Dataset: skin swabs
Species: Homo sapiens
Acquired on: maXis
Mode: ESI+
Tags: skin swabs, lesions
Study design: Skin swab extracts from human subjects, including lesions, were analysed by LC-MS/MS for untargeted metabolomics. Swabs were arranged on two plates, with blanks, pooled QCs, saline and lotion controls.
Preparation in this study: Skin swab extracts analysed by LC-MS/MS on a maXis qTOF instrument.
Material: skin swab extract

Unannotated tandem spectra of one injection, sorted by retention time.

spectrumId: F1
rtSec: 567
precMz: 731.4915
mz_array: [156.992,212.197,229.129,269.152,608.386,686.435,687.446,727.495,729.475,731.486]
intensity_array: [353,317,361,397,329,935,855,421,433,999]

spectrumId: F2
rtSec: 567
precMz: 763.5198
mz_array: [98.071,101.071,101.104,102.075,228.123,395.095,663.443,686.833,744.828,760.040]
intensity_array: [129,999,143,113,169,93,103,106,99,122]

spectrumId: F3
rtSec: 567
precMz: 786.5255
mz_array: [123.093,124.087,125.081,126.090,383.148,495.260,538.350,607.388,663.451,664.454]
intensity_array: [502,999,656,200,171,188,135,279,353,177]

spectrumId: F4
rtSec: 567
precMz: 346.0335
mz_array: [151.101,210.103,228.119,229.132,270.043,274.173,287.211,304.830]
intensity_array: [107,88,999,98,105,131,34,25]

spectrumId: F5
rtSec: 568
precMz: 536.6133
mz_array: [111.118,228.113,282.276,284.328,299.301,335.063,408.789,534.537,534.604,536.608]
intensity_array: [82,79,232,69,62,80,65,65,117,999]

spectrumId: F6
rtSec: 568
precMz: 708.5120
mz_array: [327.073,383.142,439.202,440.201,495.270,496.260,551.326,607.391,663.451,708.515]
intensity_array: [371,444,341,375,811,345,999,767,985,656]

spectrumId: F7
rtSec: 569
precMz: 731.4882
mz_array: [108.085,383.140,524.121,551.297,607.409,664.456,687.454,728.529,728.724,731.497]
intensity_array: [340,423,185,264,256,203,228,190,213,999]

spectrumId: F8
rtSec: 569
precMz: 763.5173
mz_array: [101.072,102.076,228.118,320.023,366.205,531.347,703.439,760.519,760.895,763.508]
intensity_array: [999,77,93,93,113,119,80,145,80,146]

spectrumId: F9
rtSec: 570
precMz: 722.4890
mz_array: [228.122,383.137,439.196,495.263,551.323,569.334,607.391,663.450,664.456,685.438]
intensity_array: [138,136,503,589,184,138,350,999,384,308]

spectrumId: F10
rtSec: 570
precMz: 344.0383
mz_array: [162.909,227.125,228.123]
intensity_array: [163,92,999]

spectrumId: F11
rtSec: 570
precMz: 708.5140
mz_array: [125.079,228.121,383.119,439.211,495.261,551.331,607.387,663.448,705.480,706.471]
intensity_array: [199,304,205,369,999,234,705,689,264,275]

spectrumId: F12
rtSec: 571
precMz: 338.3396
mz_array: [95.083,111.120,233.072,242.940,254.821,269.264,303.263,303.318,321.329,338.336]
intensity_array: [155,170,170,121,197,150,148,190,299,999]
